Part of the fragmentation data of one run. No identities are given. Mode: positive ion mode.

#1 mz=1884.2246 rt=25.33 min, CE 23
strong (>30%): 157.6081 272.8354 348.1851 435.0512 584.3252 732.8083 1268.0111

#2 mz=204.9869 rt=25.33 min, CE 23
strong (>30%): 204.9871
medium (5-30%): 55.9085 148.0549 202.0896

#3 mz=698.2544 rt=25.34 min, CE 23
strong (>30%): 124.8790 130.9720 202.0895 319.2766 537.0704

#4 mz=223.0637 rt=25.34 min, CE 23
strong (>30%): 202.0895 223.0633
medium (5-30%): 56.9516 62.9762 133.9299 185.9125

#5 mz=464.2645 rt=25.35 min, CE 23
strong (>30%): 228.9722
medium (5-30%): 61.9408 73.9830 107.0439 151.0344 248.0276

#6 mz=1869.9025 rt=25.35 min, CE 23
strong (>30%): 155.0419 179.5243 228.9621 228.9756 289.1347 525.7856 843.5814 1055.3424 1557.9480 1648.6147 1787.4923 1865.6122
medium (5-30%): 539.7407

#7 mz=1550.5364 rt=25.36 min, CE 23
strong (>30%): 202.0893 211.3045 1388.1718

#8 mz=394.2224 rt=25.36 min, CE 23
strong (>30%): 66.0228 80.0481 202.0896 219.0519 263.8125

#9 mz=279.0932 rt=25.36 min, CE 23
strong (>30%): 279.0934
medium (5-30%): 100.9240 172.2200 180.0529 245.2120 273.3097
weak (<5%): 143.8954 165.8696 165.8784 223.0538

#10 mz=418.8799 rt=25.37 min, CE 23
strong (>30%): 53.4714 54.0656 199.3281 202.0896 218.6091 261.4017 367.4334

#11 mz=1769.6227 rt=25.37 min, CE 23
strong (>30%): 202.0775
medium (5-30%): 163.1267 173.9231 275.3332 281.2816 397.1714 458.2598 512.5662 578.7616 615.1491 806.1195 1657.3700

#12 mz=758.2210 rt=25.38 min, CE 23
strong (>30%): 202.0781 281.0513 299.0619 355.0695 359.0277 415.0374 429.0888 503.1080
medium (5-30%): 149.0450 167.0553 221.0851 239.0957 341.0180 758.2209

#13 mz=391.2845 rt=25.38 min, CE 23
strong (>30%): 202.0777
medium (5-30%): 52.9220 107.9094 159.2087 282.1776 304.1938 336.1133

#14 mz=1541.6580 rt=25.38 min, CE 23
strong (>30%): 202.0780
medium (5-30%): 253.0553 393.8141 417.8364 420.1638 1010.3919 1010.8134 1520.6619

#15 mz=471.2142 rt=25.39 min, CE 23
strong (>30%): 202.0776 471.2143
medium (5-30%): 55.9701 89.9826 128.0795 192.0952 228.9654 303.3217 325.8797 416.0722

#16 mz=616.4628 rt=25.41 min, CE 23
strong (>30%): 202.0780
medium (5-30%): 77.8866 91.9442 357.0129 398.8583 495.1661 496.2153 551.8903

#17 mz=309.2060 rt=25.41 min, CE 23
strong (>30%): 69.0727 95.0191 117.0578 152.8116 242.0833 302.1105

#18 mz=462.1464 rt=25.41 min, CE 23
strong (>30%): 202.0774
medium (5-30%): 53.9508 62.0196 65.0578 94.9469 386.8779

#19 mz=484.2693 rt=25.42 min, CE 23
strong (>30%): 63.0862 92.9414 225.7732 484.2740
medium (5-30%): 77.9900 181.9069 196.9352 260.7271

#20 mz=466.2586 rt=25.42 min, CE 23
strong (>30%): 64.5246 77.1625 127.3636 139.6832 163.6920 211.5017 236.2412 250.2130 368.2083

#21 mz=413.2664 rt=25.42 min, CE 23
strong (>30%): 114.9329 189.1941 208.2303 212.1914 228.9623 413.2672

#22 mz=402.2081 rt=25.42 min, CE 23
strong (>30%): 58.3843 61.7168 64.8340 67.8620 68.4539 72.5579 91.7570 97.6228 115.7310 116.7796 182.8837 320.6352

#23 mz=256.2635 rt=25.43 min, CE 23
strong (>30%): 256.2635
weak (<5%): 101.0194

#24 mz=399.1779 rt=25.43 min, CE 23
strong (>30%): 399.1776
weak (<5%): 88.9838 185.2038 377.6765 395.9205

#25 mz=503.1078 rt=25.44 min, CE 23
strong (>30%): 104.1227 149.0452 281.0519 299.0617 415.0374
medium (5-30%): 99.8693 195.9405 218.8518 226.0028 275.7197 425.3665 483.4007

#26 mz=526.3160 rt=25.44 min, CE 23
strong (>30%): 66.0625 71.0095 74.0138 178.1579 217.9960 310.2837 365.1195

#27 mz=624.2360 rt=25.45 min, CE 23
strong (>30%): 93.8830 228.9676 369.1255 482.5574

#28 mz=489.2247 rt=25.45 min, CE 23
strong (>30%): 489.2253
medium (5-30%): 151.1438 208.0334 307.8750
weak (<5%): 65.0290

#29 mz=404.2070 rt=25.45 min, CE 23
strong (>30%): 53.2095 55.6564 55.7947 64.8415 66.6029 88.9782 89.1695 97.4001 97.5812 196.3125 197.9753 228.9628 258.4043 352.4487

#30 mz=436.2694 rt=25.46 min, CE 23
strong (>30%): 66.9978 153.0050 202.0895 413.8461

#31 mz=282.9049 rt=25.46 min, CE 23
strong (>30%): 55.0281 79.0802 115.8814 186.1992 228.9615 228.9750

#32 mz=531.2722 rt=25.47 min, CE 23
strong (>30%): 228.9634 531.2704
medium (5-30%): 82.0388 127.0579 393.8948

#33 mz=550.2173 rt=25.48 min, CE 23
strong (>30%): 228.9611
medium (5-30%): 81.0536 86.0198 93.0886 136.1236 192.1930 239.7406 241.2765 317.6957 320.1923 476.4068

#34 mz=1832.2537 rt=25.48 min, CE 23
strong (>30%): 152.3710 159.1904 213.1617 228.9592 228.9745 361.7193 408.4989 446.1075 1005.3651 1150.4960 1227.8990 1418.2440 1506.4324 1694.2854

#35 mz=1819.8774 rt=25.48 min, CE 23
strong (>30%): 202.0894 220.7417 396.5483 406.7058 432.9560 591.3861 658.3917 728.8876 1622.9611 1627.8438 1665.5641

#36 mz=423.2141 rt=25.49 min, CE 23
strong (>30%): 423.2141
medium (5-30%): 302.3406 412.3974
weak (<5%): 74.9782

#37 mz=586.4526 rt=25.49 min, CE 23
strong (>30%): 84.9278 108.0480 201.0586 264.1786 266.2237

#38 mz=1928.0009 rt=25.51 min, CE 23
strong (>30%): 202.0893 323.1836 407.3546 437.6534 821.8027 1036.2549 1114.7716 1138.0038 1188.2903 1195.9812 1451.8082

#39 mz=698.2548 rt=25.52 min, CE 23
strong (>30%): 88.9784 158.9913 183.9692 239.0957 246.8962 250.9606 402.2815 470.5075

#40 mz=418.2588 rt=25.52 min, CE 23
strong (>30%): 71.9898 137.8377 227.2596 251.1286 382.9531

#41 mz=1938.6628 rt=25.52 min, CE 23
strong (>30%): 190.4267 228.7873 228.9664 371.8489 430.7076 527.9901 974.9119 1078.8350 1579.3822 1760.2488 1862.6106

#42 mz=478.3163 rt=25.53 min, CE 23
strong (>30%): 59.0839 110.9012 115.9829 202.0895 325.6606 419.7738

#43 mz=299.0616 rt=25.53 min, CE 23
strong (>30%): 63.9358 128.0275 225.1265

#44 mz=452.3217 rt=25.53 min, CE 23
strong (>30%): 56.1132 82.4470 82.5619 122.4821 183.8019 228.9694

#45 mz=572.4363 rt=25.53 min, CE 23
strong (>30%): 67.0943 95.0955 101.9322 182.1640 303.8968 363.1624 366.9809

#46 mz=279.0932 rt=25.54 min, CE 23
strong (>30%): 279.0931
medium (5-30%): 202.0894
weak (<5%): 57.9956 147.0875 157.9742

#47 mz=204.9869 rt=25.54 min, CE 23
strong (>30%): 204.9867
medium (5-30%): 88.9782 166.0941 202.0894

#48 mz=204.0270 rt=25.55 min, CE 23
strong (>30%): 204.0268
medium (5-30%): 120.0943 148.0195 150.8156 202.0894

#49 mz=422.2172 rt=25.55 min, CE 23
strong (>30%): 88.9781 95.9328 260.7330 341.9185

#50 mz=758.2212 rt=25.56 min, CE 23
strong (>30%): 281.0507 299.0613 355.0698 359.0280 415.0365 429.0886 503.1060
medium (5-30%): 149.0450 167.0553 202.0895 221.0848 225.0429 239.0952 341.0178

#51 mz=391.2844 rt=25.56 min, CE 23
strong (>30%): 64.9250 115.0831 127.0087 250.8303 336.0425

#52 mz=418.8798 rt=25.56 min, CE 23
strong (>30%): 122.1408 134.0209 154.8537 155.9787 159.9693 335.3996

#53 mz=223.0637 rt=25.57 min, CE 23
strong (>30%): 223.0636
medium (5-30%): 50.9627 128.0724

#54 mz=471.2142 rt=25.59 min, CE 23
strong (>30%): 202.0895 228.9659 471.2151
medium (5-30%): 86.9527 385.1809 443.1819

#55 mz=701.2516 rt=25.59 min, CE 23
strong (>30%): 228.9660
medium (5-30%): 106.9180 114.1560 128.9362 214.8583 648.2966 674.8849

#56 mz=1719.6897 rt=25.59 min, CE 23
strong (>30%): 172.3759 202.0894 214.7263 216.9688 236.2665 239.7443 311.0568 333.2100 484.9174 593.3639 725.2585 968.4797 1198.9159 1297.0363

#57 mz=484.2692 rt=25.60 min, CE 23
strong (>30%): 79.0156 93.8812 228.9617 471.2546 484.2743
medium (5-30%): 72.9511 137.9233 168.8658 199.8698

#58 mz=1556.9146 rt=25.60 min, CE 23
strong (>30%): 202.0659 202.0894 228.9623 1082.6516
medium (5-30%): 151.3046 203.0698 208.7838 272.5570 312.5513 318.5157 357.6843 380.7317 380.8433 1000.8614

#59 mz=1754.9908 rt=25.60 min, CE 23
strong (>30%): 199.5633 202.0894 208.6474 211.5802 228.9603 230.5920 293.1459 311.4890 669.1838 1175.1487 1372.5630 1450.4918 1560.9486
medium (5-30%): 413.4203

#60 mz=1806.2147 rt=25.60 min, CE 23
strong (>30%): 152.9408 184.2648 187.9052 201.3824 449.3412 770.5563 1047.0813 1264.4268 1659.5283

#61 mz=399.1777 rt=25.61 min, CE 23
strong (>30%): 399.1777
weak (<5%): 149.8849 175.7878 377.7284

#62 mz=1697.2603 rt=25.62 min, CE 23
strong (>30%): 151.1766 152.4617 154.6682 225.5037 228.9657 264.5857 289.2729 331.0726 388.5480 469.5701 619.0743 623.8282 679.9515 1375.8690

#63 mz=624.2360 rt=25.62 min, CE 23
strong (>30%): 69.0319 114.0223 492.0384 505.7736 533.0741

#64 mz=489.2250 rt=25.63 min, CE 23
strong (>30%): 489.2256
medium (5-30%): 52.9296 79.9172 79.9660 88.9394 125.1073 202.0895 234.2051 408.1268 432.0331

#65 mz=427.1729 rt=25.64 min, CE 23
strong (>30%): 202.0776 427.1716
medium (5-30%): 188.9478 203.0819 332.8778 338.0559 351.7980 390.7227

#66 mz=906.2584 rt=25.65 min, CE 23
strong (>30%): 202.0778 228.9617 355.0693 429.0883
medium (5-30%): 269.7132 281.0514 391.0547 462.8230 850.0461

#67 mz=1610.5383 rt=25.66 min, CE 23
strong (>30%): 202.0778 228.9660
medium (5-30%): 158.8189 172.0649 203.0858 230.5555 247.1931 294.6580 494.3961 742.3728 929.0151 944.5049 1434.5555

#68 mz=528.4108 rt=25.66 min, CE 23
strong (>30%): 202.0778
medium (5-30%): 86.9162 202.0880 228.9678

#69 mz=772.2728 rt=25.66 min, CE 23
strong (>30%): 202.0782 228.9629
medium (5-30%): 228.9760 563.8938

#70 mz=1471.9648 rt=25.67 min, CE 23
strong (>30%): 202.0777 228.9725
medium (5-30%): 228.9577 331.2848 413.9187 425.1205 570.3853 667.3667 669.9293 809.3561 1005.0928

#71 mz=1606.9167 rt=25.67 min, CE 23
strong (>30%): 202.0782
medium (5-30%): 180.0546 224.6844 441.0506 443.1597 444.8664 506.8968 635.3009 795.8195 848.0347 1207.4271 1602.2197

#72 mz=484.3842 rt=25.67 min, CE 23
strong (>30%): 83.0443 154.9572 275.2021 312.8887 392.9571 399.9543

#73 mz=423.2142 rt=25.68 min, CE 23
strong (>30%): 423.2140
medium (5-30%): 65.9515 174.9594 197.8019 260.7281 291.0475 327.3013 371.4097

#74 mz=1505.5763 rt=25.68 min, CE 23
strong (>30%): 373.2620 447.6215 483.7536 485.0827 507.4351 511.1362 526.4478 907.4728 956.5347 1282.9755

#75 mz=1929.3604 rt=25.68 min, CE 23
strong (>30%): 152.8470 154.8683 194.0388 264.0860 276.4026 298.5458 723.8169 777.0351 864.8851 1444.0306

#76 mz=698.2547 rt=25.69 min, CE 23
strong (>30%): 80.9481 82.1110 88.9783 90.0979 146.8374 239.0956 249.2561 295.1057 310.1173 411.2484 501.2157 684.9842

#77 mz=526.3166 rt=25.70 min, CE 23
strong (>30%): 97.9862 101.1255 111.9714 129.0860 341.6760 481.1566 524.7947

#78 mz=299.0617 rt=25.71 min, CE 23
strong (>30%): 51.0580 119.1290 125.8458 198.1354 225.1268 242.2175 299.0600

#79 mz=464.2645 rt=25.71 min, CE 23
strong (>30%): 50.9173 72.4363 90.3508 111.1072 159.0538

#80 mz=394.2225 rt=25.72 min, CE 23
strong (>30%): 117.8783 166.9910 187.0894 215.0243 260.7859

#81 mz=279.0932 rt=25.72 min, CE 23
strong (>30%): 279.0933
medium (5-30%): 227.9693
weak (<5%): 168.9551 184.1624

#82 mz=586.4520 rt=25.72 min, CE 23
strong (>30%): 64.7551 88.9782 106.8282 165.9036 190.0902 291.5906

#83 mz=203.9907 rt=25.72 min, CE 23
strong (>30%): 203.9910
medium (5-30%): 59.0561 92.9631

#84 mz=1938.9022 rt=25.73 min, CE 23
strong (>30%): 225.0174 244.2122 290.3683 612.2184 745.6852 1175.6316 1497.7590 1534.2604

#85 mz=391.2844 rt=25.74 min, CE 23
strong (>30%): 87.0524 247.0321 264.0550 266.1957 270.8091

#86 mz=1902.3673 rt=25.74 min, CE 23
strong (>30%): 170.0654 185.2964 200.0092 202.0660 202.0891 216.4770 221.2474 256.6958 261.9415 319.9502 475.1241 1427.5320 1659.6827 1790.9709

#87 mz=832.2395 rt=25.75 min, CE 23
strong (>30%): 355.0702
medium (5-30%): 107.9667 143.9526 221.0843 239.0956 281.0524 299.0627 324.9257 352.1738 384.2137 397.0144 415.0350 725.3118

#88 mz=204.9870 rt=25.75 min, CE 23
strong (>30%): 204.9870
medium (5-30%): 46.9538 85.8652 88.9782 110.8560 140.0517 151.9615 160.0411 202.0894

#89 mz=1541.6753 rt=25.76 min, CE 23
strong (>30%): 157.3116 199.4985 228.9645 263.4198 513.4015 615.8460 647.9293 1040.8635 1338.7037

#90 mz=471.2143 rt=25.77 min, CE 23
strong (>30%): 202.0895 471.2162
medium (5-30%): 64.0480 89.9137 117.8543 179.0416 286.8800 322.0874 347.2747 423.4981 453.0824

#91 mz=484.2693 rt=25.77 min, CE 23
strong (>30%): 228.9655 484.2747
medium (5-30%): 83.9522 130.9160 138.0823 276.7242 400.8194

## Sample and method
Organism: Homo sapiens
Acquired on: Thermo Orbitrap Exploris 240
This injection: treatment: HCMV infection (TB40/E-GFP); time: 48 hours post infection; strain: HFF-hTERT fibroblasts; material: cultured fibroblast cells; sample source: Primary human fibroblast cells (HFF)
Study: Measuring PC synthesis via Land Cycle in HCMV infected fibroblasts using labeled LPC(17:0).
